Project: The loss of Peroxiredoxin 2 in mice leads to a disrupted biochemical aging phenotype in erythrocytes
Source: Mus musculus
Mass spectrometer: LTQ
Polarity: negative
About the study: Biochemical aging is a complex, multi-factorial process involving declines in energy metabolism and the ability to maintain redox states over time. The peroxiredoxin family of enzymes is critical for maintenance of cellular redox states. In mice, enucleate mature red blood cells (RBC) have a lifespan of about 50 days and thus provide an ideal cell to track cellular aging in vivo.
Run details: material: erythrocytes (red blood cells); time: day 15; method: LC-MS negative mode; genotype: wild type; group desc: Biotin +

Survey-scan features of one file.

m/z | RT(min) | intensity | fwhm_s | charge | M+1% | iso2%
252.2 | 0.06 | 1.5e3 | 2 | - | - | -
216.6 | 0.08 | 1.4e3 | 4 | - | - | -
222.5 | 0.15 | 2.1e3 | 4 | - | - | -
156.4 | 0.16 | 3.1e3 | 6 | - | - | -
328.5 | 0.18 | 1.3e3 | 6 | - | - | -
350.5 | 0.25 | 1.5e3 | 5 | - | - | -
246.1 | 0.30 | 1.6e3 | 2 | - | - | -
245.0 | 0.34 | 1.8e3 | 14 | - | - | -
218.2 | 0.34 | 1.3e3 | 6 | - | - | -
328.9 | 0.38 | 1.7e3 | 22 | - | - | -
316.5 | 0.43 | 1.4e3 | 23 | - | - | -
156.2 | 0.43 | 1.4e3 | 4 | - | - | -
315.5 | 0.48 | 1.3e3 | 3 | - | - | -
222.6 | 0.51 | 2.8e3 | 5 | - | - | -
118.1 | 0.51 | 2.0e3 | 13 | - | - | -
195.0 | 0.52 | 4.4e3 | 5 | - | - | -
342.9 | 0.53 | 2.7e3 | 3 | - | - | -
796.5 | 0.54 | 5.0e3 | 2 | - | - | -
805.1 | 0.54 | 2.8e3 | 2 | 1 | 16 | -
169.1 | 0.55 | 1.2e4 | 7 | - | - | -
309.0 | 0.55 | 3.6e3 | 3 | - | - | -
302.9 | 0.55 | 1.6e3 | 4 | - | - | -
287.0 | 0.56 | 3.9e3 | 4 | - | - | -
604.8 | 0.56 | 2.2e3 | 2 | 1 | 19 | 16
324.9 | 0.56 | 1.7e3 | 4 | - | - | -
432.8 | 0.56 | 1.0e4 | 2 | - | - | -
716.6 | 0.56 | 2.5e3 | 3 | - | - | -
352.9 | 0.57 | 1.2e4 | 2 | - | - | -
371.0 | 0.57 | 1.2e4 | 2 | - | - | -
191.1 | 0.57 | 9.6e3 | 3 | 1 | 20 | -
522.1 | 0.57 | 8.4e3 | 4 | - | - | -
284.9 | 0.57 | 8.3e3 | 2 | 1 | 23 | -
154.1 | 0.57 | 3.5e3 | 7 | - | - | -
556.8 | 0.57 | 2.0e3 | 2 | - | - | -
222.4 | 0.57 | 1.8e3 | 6 | - | - | -
377.0 | 0.57 | 1.7e3 | 3 | - | - | -
275.0 | 0.58 | 3.4e3 | 3 | - | - | -
291.1 | 0.58 | 3.2e3 | 3 | - | - | -
340.1 | 0.58 | 2.6e3 | 4 | - | - | -
538.4 | 0.58 | 1.9e3 | 2 | - | - | -
579.1 | 0.58 | 1.6e3 | 4 | - | - | -
453.1 | 0.58 | 1.3e3 | 3 | - | - | -
460.7 | 0.59 | 1.3e4 | 3 | - | - | -
338.1 | 0.59 | 1.1e4 | 3 | - | - | -
436.7 | 0.59 | 3.5e3 | 3 | - | - | -
548.7 | 0.59 | 3.4e3 | 5 | - | - | -
247.1 | 0.59 | 2.0e3 | 3 | - | - | -
272.2 | 0.59 | 1.6e3 | 3 | - | - | -
422.2 | 0.59 | 1.4e3 | 2 | - | - | -
229.1 | 0.59 | 8.7e3 | 3 | - | - | -
558.5 | 0.59 | 7.1e3 | 2 | - | - | -
435.8 | 0.59 | 6.3e3 | 3 | - | - | -
168.5 | 0.59 | 5.9e3 | 2 | - | - | -
187.1 | 0.59 | 5.5e3 | 6 | - | - | -
575.9 | 0.59 | 3.6e3 | 2 | 1 | 52 | -
443.1 | 0.59 | 2.3e3 | 2 | 1 | 34 | -
372.9 | 0.59 | 2.3e3 | 3 | - | - | -
330.7 | 0.59 | 1.9e3 | 3 | - | - | -
273.1 | 0.59 | 1.5e3 | 2 | - | - | -
316.6 | 0.59 | 1.4e3 | 3 | - | - | -
374.9 | 0.59 | 1.3e3 | 2 | - | - | -
823.5 | 0.59 | 1.3e3 | 4 | - | - | -
269.0 | 0.60 | 1.4e4 | 4 | - | - | -
451.5 | 0.60 | 8.2e3 | 2 | - | - | -
454.7 | 0.60 | 8.1e3 | 3 | 1 | 47 | -
562.6 | 0.60 | 5.7e3 | 3 | - | - | -
424.9 | 0.60 | 4.7e3 | 3 | - | - | -
484.8 | 0.60 | 4.4e3 | 3 | - | - | -
260.5 | 0.60 | 4.1e3 | 2 | - | - | -
549.3 | 0.60 | 4.0e3 | 3 | - | - | -
631.6 | 0.60 | 3.5e3 | 3 | 1 | 28 | -
588.5 | 0.60 | 3.1e3 | 3 | - | - | -
782.4 | 0.60 | 2.8e3 | 3 | - | - | -
660.0 | 0.60 | 2.4e3 | 3 | - | - | -
619.7 | 0.60 | 2.3e3 | 3 | 1 | 53 | -
650.2 | 0.60 | 1.9e3 | 2 | - | - | -
446.9 | 0.60 | 1.4e3 | 3 | - | - | -
117.2 | 0.61 | 1.5e4 | 3 | - | - | -
103.1 | 0.61 | 1.3e4 | 4 | - | - | -
259.1 | 0.61 | 1.3e4 | 3 | - | - | -
366.8 | 0.61 | 1.3e4 | 3 | - | - | -
289.1 | 0.61 | 9.6e3 | 3 | - | - | -
114.3 | 0.61 | 5.5e3 | 3 | - | - | -
387.0 | 0.61 | 5.2e3 | 3 | - | - | -
451.8 | 0.61 | 5.2e3 | 5 | - | - | -
741.9 | 0.61 | 4.6e3 | 2 | - | - | -
333.9 | 0.61 | 4.4e3 | 3 | - | - | -
582.7 | 0.61 | 3.1e3 | 3 | - | - | -
261.2 | 0.61 | 3.1e3 | 3 | - | - | -
502.2 | 0.61 | 2.7e3 | 3 | - | - | -
220.5 | 0.61 | 2.7e3 | 4 | - | - | -
296.6 | 0.61 | 2.4e3 | 4 | - | - | -
637.7 | 0.61 | 2.4e3 | 3 | - | - | -
239.4 | 0.61 | 2.2e3 | 2 | - | - | -
553.7 | 0.61 | 2.0e3 | 2 | - | - | -
300.2 | 0.61 | 1.8e3 | 3 | - | - | -
210.1 | 0.61 | 1.6e3 | 6 | - | - | -
791.0 | 0.61 | 1.6e3 | 3 | - | - | -
686.6 | 0.61 | 1.5e3 | 2 | - | - | -
634.7 | 0.61 | 1.5e3 | 1 | - | - | -
921.3 | 0.61 | 1.4e3 | 2 | - | - | -
314.1 | 0.61 | 1.3e3 | 4 | - | - | -
701.6 | 0.62 | 9.2e3 | 2 | 1 | 14 | -
799.4 | 0.62 | 4.5e3 | 2 | - | - | -
120.3 | 0.62 | 4.4e3 | 15 | - | - | -
355.1 | 0.62 | 3.3e3 | 3 | - | - | -
839.9 | 0.62 | 3.0e3 | 2 | - | - | -
437.8 | 0.62 | 1.6e3 | 3 | - | - | -
312.3 | 0.62 | 1.6e3 | 4 | - | - | -
855.8 | 0.62 | 1.3e3 | 3 | - | - | -
178.3 | 0.62 | 5.7e3 | 2 | - | - | -
539.8 | 0.62 | 5.2e3 | 2 | - | - | -
353.0 | 0.62 | 5.0e3 | 1 | - | - | -
370.3 | 0.62 | 4.8e3 | 3 | - | - | -
550.8 | 0.62 | 2.6e3 | 2 | - | - | -
271.1 | 0.62 | 2.3e3 | 3 | - | - | -
529.9 | 0.62 | 2.2e3 | 3 | - | - | -
770.9 | 0.62 | 1.6e3 | 1 | - | - | -
880.7 | 0.62 | 1.5e3 | 2 | - | - | -
500.0 | 0.62 | 1.3e3 | 3 | - | - | -
231.0 | 0.63 | 1.3e4 | 4 | - | - | -
662.4 | 0.63 | 5.8e3 | 2 | - | - | -
188.2 | 0.63 | 3.8e3 | 3 | - | - | -
697.0 | 0.63 | 3.7e3 | 3 | - | - | -
758.1 | 0.63 | 3.0e3 | 2 | - | - | -
336.0 | 0.63 | 3.0e3 | 2 | - | - | -
549.8 | 0.63 | 2.5e3 | 3 | - | - | -
660.8 | 0.63 | 2.3e3 | 3 | - | - | -
359.2 | 0.63 | 2.2e3 | 3 | - | - | -
662.8 | 0.63 | 1.9e3 | 2 | - | - | -
453.9 | 0.63 | 1.5e3 | 4 | - | - | -
313.3 | 0.63 | 1.5e3 | 3 | - | - | -
341.8 | 0.64 | 9.0e3 | 3 | - | - | -
160.1 | 0.64 | 7.8e3 | 3 | - | - | -
365.0 | 0.64 | 5.2e3 | 3 | - | - | -
347.2 | 0.64 | 3.7e3 | 3 | - | - | -
258.0 | 0.64 | 3.4e3 | 4 | - | - | -
322.3 | 0.64 | 3.3e3 | 3 | - | - | -
365.9 | 0.64 | 2.2e3 | 1 | - | - | -
216.1 | 0.64 | 1.6e3 | 6 | - | - | -
226.2 | 0.64 | 1.3e3 | 3 | - | - | -
323.0 | 0.64 | 6.9e3 | 2 | - | - | -
168.1 | 0.64 | 6.4e3 | 3 | - | - | -
381.8 | 0.64 | 5.3e3 | 3 | - | - | -
126.2 | 0.64 | 5.2e3 | 3 | - | - | -
170.2 | 0.64 | 4.0e3 | 3 | - | - | -
600.8 | 0.64 | 2.0e3 | 2 | - | - | -
388.0 | 0.64 | 1.8e3 | 3 | - | - | -
181.1 | 0.65 | 8.2e3 | 3 | - | - | -
432.9 | 0.65 | 4.9e3 | 3 | - | - | -
234.1 | 0.65 | 2.2e3 | 1 | - | - | -
314.9 | 0.65 | 2.0e3 | 5 | - | - | -
140.3 | 0.66 | 1.4e4 | 1 | - | - | -
148.0 | 0.66 | 1.3e4 | 3 | - | - | -
291.1 | 0.66 | 1.3e4 | 2 | - | - | -
512.1 | 0.66 | 1.2e4 | 3 | - | - | -
437.3 | 0.66 | 6.8e3 | 1 | - | - | -
299.9 | 0.66 | 4.1e3 | 1 | - | - | -
278.1 | 0.66 | 2.6e3 | 2 | - | - | -
218.1 | 0.66 | 2.5e3 | 2 | - | - | -
333.3 | 0.66 | 2.0e3 | 2 | - | - | -
301.1 | 0.66 | 1.3e4 | 2 | - | - | -
400.6 | 0.68 | 1.5e4 | 2 | - | - | -
579.7 | 0.68 | 1.5e4 | 4 | - | - | -
362.7 | 0.68 | 1.5e4 | 4 | - | - | -
677.3 | 0.68 | 1.4e4 | 3 | - | - | -
603.5 | 0.68 | 1.4e4 | 3 | - | - | -
147.1 | 0.68 | 1.4e4 | 6 | - | - | -
840.0 | 0.68 | 1.3e4 | 5 | - | - | -
766.7 | 0.68 | 1.3e4 | 4 | - | - | -
336.7 | 0.68 | 1.3e4 | 4 | - | - | -
308.8 | 0.68 | 1.3e4 | 3 | - | - | -
384.6 | 0.68 | 1.3e4 | 2 | - | - | -
415.7 | 0.68 | 1.2e4 | 2 | - | - | -
370.4 | 0.68 | 1.2e4 | 1 | - | - | -
380.6 | 0.68 | 1.2e4 | 2 | - | - | -
730.7 | 0.68 | 1.2e4 | 5 | - | - | -
278.7 | 0.68 | 1.1e4 | 3 | - | - | -
159.1 | 0.68 | 1.0e4 | 8 | - | - | -
789.1 | 0.68 | 9.7e3 | 2 | - | - | -
401.9 | 0.68 | 8.7e3 | 1 | - | - | -
340.2 | 0.68 | 8.6e3 | 3 | - | - | -
508.6 | 0.68 | 1.5e4 | 4 | - | - | -
495.8 | 0.68 | 1.5e4 | 6 | - | - | -
660.3 | 0.68 | 1.4e4 | 4 | - | - | -
442.7 | 0.68 | 1.4e4 | 5 | - | - | -
680.5 | 0.68 | 1.4e4 | 5 | - | - | -
454.8 | 0.68 | 1.4e4 | 5 | - | - | -
521.6 | 0.68 | 1.4e4 | 2 | - | - | -
342.6 | 0.68 | 1.3e4 | 2 | - | - | -
690.4 | 0.68 | 1.3e4 | 5 | - | - | -
242.8 | 0.68 | 1.2e4 | 1 | - | - | -
698.0 | 0.68 | 1.2e4 | 4 | - | - | -
362.2 | 0.68 | 1.2e4 | 3 | - | - | -
883.2 | 0.68 | 1.1e4 | 4 | - | - | -
436.7 | 0.68 | 1.1e4 | 5 | - | - | -
646.7 | 0.68 | 1.1e4 | 3 | - | - | -
692.5 | 0.68 | 1.1e4 | 4 | - | - | -
240.9 | 0.68 | 1.0e4 | 2 | - | - | -
688.5 | 0.68 | 1.0e4 | 5 | - | - | -
691.9 | 0.68 | 9.9e3 | 3 | - | - | -
717.3 | 0.68 | 9.4e3 | 4 | - | - | -
368.0 | 0.68 | 9.0e3 | 3 | - | - | -
813.0 | 0.68 | 7.8e3 | 5 | - | - | -
640.3 | 0.69 | 1.5e4 | 5 | - | - | -
749.5 | 0.69 | 1.4e4 | 3 | - | - | -
712.9 | 0.69 | 1.4e4 | 5 | - | - | -
555.4 | 0.69 | 1.3e4 | 3 | - | - | -
478.9 | 0.69 | 1.3e4 | 4 | - | - | -
683.5 | 0.69 | 1.3e4 | 5 | - | - | -
615.2 | 0.69 | 1.3e4 | 5 | - | - | -
356.9 | 0.69 | 1.3e4 | 4 | - | - | -
832.8 | 0.69 | 1.2e4 | 2 | - | - | -
584.0 | 0.69 | 1.1e4 | 3 | - | - | -
792.1 | 0.69 | 1.1e4 | 6 | - | - | -
724.7 | 0.69 | 1.1e4 | 4 | - | - | -
431.0 | 0.69 | 1.1e4 | 5 | - | - | -
707.0 | 0.69 | 1.0e4 | 4 | - | - | -
667.5 | 0.69 | 1.0e4 | 2 | - | - | -
844.7 | 0.69 | 9.8e3 | 3 | - | - | -
136.1 | 0.69 | 9.5e3 | 3 | - | - | -
392.9 | 0.69 | 9.4e3 | 5 | - | - | -
651.2 | 0.70 | 1.5e4 | 3 | - | - | -
775.3 | 0.70 | 1.5e4 | 4 | - | - | -
573.5 | 0.70 | 1.4e4 | 5 | - | - | -
456.0 | 0.70 | 1.4e4 | 3 | - | - | -
540.8 | 0.70 | 1.4e4 | 5 | - | - | -
608.3 | 0.70 | 1.3e4 | 3 | - | - | -
669.5 | 0.70 | 1.3e4 | 5 | - | - | -
616.0 | 0.70 | 1.3e4 | 4 | - | - | -
765.2 | 0.70 | 1.2e4 | 3 | - | - | -
837.7 | 0.70 | 1.2e4 | 3 | - | - | -
859.4 | 0.70 | 1.2e4 | 3 | - | - | -
759.4 | 0.70 | 1.2e4 | 4 | - | - | -
262.9 | 0.70 | 1.2e4 | 6 | - | - | -
673.9 | 0.70 | 1.2e4 | 5 | - | - | -
503.7 | 0.70 | 1.2e4 | 3 | - | - | -
793.1 | 0.70 | 1.1e4 | 3 | - | - | -
698.9 | 0.70 | 1.1e4 | 4 | - | - | -
477.7 | 0.70 | 1.1e4 | 4 | - | - | -
760.6 | 0.70 | 1.1e4 | 5 | - | - | -
836.3 | 0.70 | 1.0e4 | 5 | - | - | -
131.1 | 0.70 | 9.9e3 | 9 | - | - | -
298.8 | 0.70 | 9.7e3 | 4 | - | - | -
710.9 | 0.71 | 1.5e4 | 2 | - | - | -
543.7 | 0.71 | 1.5e4 | 2 | - | - | -
795.9 | 0.71 | 1.5e4 | 3 | - | - | -
769.6 | 0.71 | 1.5e4 | 5 | 1 | 46 | -
376.0 | 0.71 | 1.5e4 | 4 | - | - | -
599.9 | 0.71 | 1.5e4 | 3 | - | - | -
703.5 | 0.71 | 1.5e4 | 4 | - | - | -
903.6 | 0.71 | 1.4e4 | 4 | - | - | -
597.9 | 0.71 | 1.4e4 | 5 | - | - | -
617.8 | 0.71 | 1.4e4 | 4 | - | - | -
168.2 | 0.71 | 1.4e4 | 2 | - | - | -
712.1 | 0.71 | 1.3e4 | 3 | - | - | -
896.8 | 0.71 | 1.3e4 | 3 | - | - | -
840.6 | 0.71 | 1.3e4 | 3 | - | - | -
705.9 | 0.71 | 1.3e4 | 3 | - | - | -
810.1 | 0.71 | 1.2e4 | 3 | - | - | -
331.8 | 0.71 | 1.2e4 | 3 | - | - | -
208.1 | 0.71 | 1.1e4 | 3 | - | - | -
535.1 | 0.71 | 1.1e4 | 4 | - | - | -
274.1 | 0.71 | 1.1e4 | 3 | - | - | -
891.7 | 0.71 | 1.0e4 | 3 | - | - | -
802.7 | 0.71 | 1.0e4 | 3 | - | - | -
785.7 | 0.71 | 1.0e4 | 3 | - | - | -
800.3 | 0.71 | 9.4e3 | 4 | - | - | -
416.1 | 0.71 | 8.5e3 | 3 | - | - | -
653.0 | 0.71 | 1.5e4 | 2 | - | - | -
417.1 | 0.71 | 1.4e4 | 2 | - | - | -
755.8 | 0.71 | 1.4e4 | 2 | - | - | -
788.1 | 0.71 | 1.4e4 | 4 | - | - | -
701.1 | 0.71 | 1.4e4 | 4 | - | - | -
291.1 | 0.71 | 1.4e4 | 3 | - | - | -
786.6 | 0.71 | 1.4e4 | 5 | 1 | 59 | -
445.8 | 0.71 | 1.4e4 | 3 | - | - | -
707.8 | 0.71 | 1.3e4 | 3 | - | - | -
841.6 | 0.71 | 1.2e4 | 2 | - | - | -
762.0 | 0.71 | 1.2e4 | 4 | - | - | -
803.5 | 0.71 | 1.2e4 | 4 | - | - | -
740.6 | 0.71 | 1.1e4 | 3 | - | - | -
542.6 | 0.71 | 1.1e4 | 4 | - | - | -
581.7 | 0.71 | 1.1e4 | 5 | - | - | -
580.8 | 0.71 | 1.1e4 | 3 | - | - | -
727.4 | 0.71 | 1.0e4 | 6 | - | - | -
940.8 | 0.71 | 9.5e3 | 3 | - | - | -
529.2 | 0.71 | 9.2e3 | 3 | - | - | -
367.6 | 0.71 | 8.1e3 | 4 | - | - | -
290.0 | 0.71 | 7.9e3 | 5 | - | - | -
838.3 | 0.71 | 7.5e3 | 3 | - | - | -
388.9 | 0.72 | 1.5e4 | 3 | - | - | -
768.1 | 0.72 | 1.2e4 | 4 | - | - | -
434.8 | 0.72 | 1.1e4 | 3 | - | - | -
664.0 | 0.72 | 1.0e4 | 3 | - | - | -
819.7 | 0.72 | 1.0e4 | 3 | - | - | -
116.2 | 0.72 | 1.0e4 | 6 | - | - | -
853.5 | 0.72 | 1.0e4 | 4 | - | - | -
148.4 | 0.72 | 1.0e4 | 3 | - | - | -
598.8 | 0.72 | 1.0e4 | 2 | - | - | -
384.8 | 0.72 | 9.9e3 | 3 | - | - | -
629.1 | 0.72 | 9.5e3 | 3 | - | - | -
531.1 | 0.72 | 9.0e3 | 3 | - | - | -
262.0 | 0.72 | 8.7e3 | 3 | - | - | -
467.8 | 0.72 | 8.0e3 | 6 | - | - | -
279.3 | 0.72 | 5.3e3 | 3 | - | - | -
414.0 | 0.73 | 1.5e4 | 3 | - | - | -
548.7 | 0.73 | 1.4e4 | 2 | - | - | -
613.8 | 0.73 | 1.4e4 | 3 | - | - | -
713.7 | 0.73 | 1.2e4 | 4 | - | - | -
434.0 | 0.73 | 1.1e4 | 2 | - | - | -
762.9 | 0.73 | 1.1e4 | 3 | - | - | -
551.7 | 0.73 | 1.0e4 | 2 | - | - | -
284.0 | 0.73 | 9.7e3 | 2 | - | - | -
780.9 | 0.73 | 9.3e3 | 3 | - | - | -
431.9 | 0.73 | 8.6e3 | 3 | - | - | -
128.3 | 0.73 | 8.4e3 | 3 | - | - | -
747.9 | 0.73 | 8.3e3 | 2 | - | - | -
526.7 | 0.73 | 6.4e3 | 3 | - | - | -
351.7 | 0.74 | 1.2e4 | 4 | - | - | -
739.8 | 0.74 | 1.2e4 | 4 | - | - | -
670.0 | 0.74 | 1.0e4 | 3 | - | - | -
117.2 | 0.74 | 9.6e3 | 27 | - | - | -
705.2 | 0.74 | 8.3e3 | 2 | - | - | -
444.5 | 0.74 | 7.6e3 | 3 | - | - | -
341.0 | 0.75 | 4.6e3 | 3 | - | - | -
257.1 | 0.76 | 5.2e3 | 3 | - | - | -
293.7 | 0.76 | 3.5e3 | 2 | - | - | -
348.1 | 0.76 | 2.7e3 | 3 | - | - | -
338.9 | 0.76 | 2.7e3 | 2 | - | - | -
316.8 | 0.76 | 2.1e3 | 4 | - | - | -
149.1 | 0.76 | 1.4e4 | 5 | - | - | -
249.1 | 0.76 | 5.2e3 | 4 | - | - | -
439.0 | 0.76 | 5.2e3 | 3 | - | - | -
220.1 | 0.76 | 2.7e3 | 3 | - | - | -
340.2 | 0.76 | 2.0e3 | 2 | - | - | -
275.0 | 0.76 | 1.9e3 | 6 | - | - | -
377.0 | 0.77 | 7.0e3 | 3 | 1 | 25 | -
140.2 | 0.77 | 3.7e3 | 6 | - | - | -
401.0 | 0.77 | 3.2e3 | 4 | - | - | -
400.0 | 0.77 | 2.4e3 | 2 | - | - | -
209.1 | 0.77 | 2.4e3 | 8 | - | - | -
204.1 | 0.77 | 2.3e3 | 4 | - | - | -
315.1 | 0.77 | 1.5e3 | 6 | - | - | -
337.1 | 0.77 | 1.3e3 | 3 | - | - | -
114.2 | 0.78 | 7.6e3 | 3 | - | - | -
297.3 | 0.78 | 3.4e3 | 2 | - | - | -
212.2 | 0.78 | 3.3e3 | 5 | - | - | -
429.9 | 0.78 | 2.0e3 | 2 | - | - | -
341.4 | 0.78 | 1.9e3 | 3 | - | - | -
426.0 | 0.78 | 1.3e3 | 3 | - | - | -
282.4 | 0.79 | 2.5e3 | 18 | - | - | -
142.2 | 0.79 | 2.4e3 | 21 | - | - | -
193.0 | 0.79 | 2.0e3 | 3 | - | - | -
501.3 | 0.79 | 1.9e3 | 3 | - | - | -
299.2 | 0.79 | 1.5e3 | 3 | - | - | -
242.3 | 0.79 | 1.3e3 | 2 | - | - | -
253.2 | 0.80 | 8.9e3 | 3 | - | - | -
207.1 | 0.80 | 4.0e3 | 4 | - | - | -
206.1 | 0.81 | 1.9e3 | 5 | - | - | -
328.9 | 0.82 | 2.6e3 | 4 | - | - | -
327.0 | 0.82 | 1.7e3 | 2 | - | - | -
311.9 | 0.82 | 7.1e3 | 3 | 1 | 17 | -
243.1 | 0.82 | 4.1e3 | 4 | - | - | -
457.0 | 0.82 | 1.8e3 | 3 | - | - | -
351.2 | 0.82 | 1.7e3 | 4 | - | - | -
202.3 | 0.82 | 1.5e3 | 3 | - | - | -
175.1 | 0.83 | 8.5e3 | 3 | - | - | -
250.3 | 0.84 | 1.4e3 | 3 | - | - | -
330.4 | 0.86 | 1.4e3 | 10 | - | - | -
524.2 | 0.87 | 1.6e3 | 3 | 1 | 45 | -
338.5 | 0.87 | 1.3e3 | 4 | - | - | -
643.1 | 0.88 | 3.8e3 | 2 | 1 | 40 | 25
558.1 | 0.88 | 2.9e3 | 2 | - | - | -
326.1 | 0.88 | 1.7e3 | 3 | - | - | -
320.9 | 0.88 | 2.5e3 | 3 | - | - | -
310.2 | 0.88 | 1.7e3 | 3 | - | - | -
278.2 | 0.88 | 1.6e3 | 8 | - | - | -
536.3 | 0.92 | 1.6e3 | 3 | - | - | -
116.2 | 0.93 | 6.2e3 | 5 | - | - | -
543.8 | 0.93 | 2.5e3 | 6 | 1 | 32 | -
263.9 | 0.95 | 6.7e3 | 2 | 1 | 31 | -
224.1 | 0.95 | 3.5e3 | 2 | - | - | -
372.6 | 0.95 | 1.3e3 | 4 | - | - | -
263.1 | 0.96 | 1.5e3 | 4 | - | - | -
194.2 | 0.97 | 1.5e3 | 9 | - | - | -
487.0 | 0.98 | 1.3e3 | 4 | - | - | -
160.3 | 0.99 | 3.7e3 | 5 | - | - | -
144.4 | 1.00 | 3.9e3 | 5 | - | - | -
260.6 | 1.00 | 2.1e3 | 6 | - | - | -
189.0 | 1.01 | 4.1e3 | 5 | - | - | -
258.6 | 1.01 | 1.3e3 | 5 | - | - | -
434.1 | 1.01 | 2.4e3 | 4 | - | - | -
246.1 | 1.03 | 2.3e3 | 4 | - | - | -
200.2 | 1.04 | 3.5e3 | 4 | - | - | -
224.1 | 1.05 | 4.4e3 | 3 | - | - | -
244.1 | 1.05 | 1.5e3 | 7 | - | - | -
316.8 | 1.05 | 1.5e3 | 5 | - | - | -
286.3 | 1.06 | 1.5e3 | 2 | - | - | -
144.4 | 1.08 | 3.5e3 | 7 | - | - | -
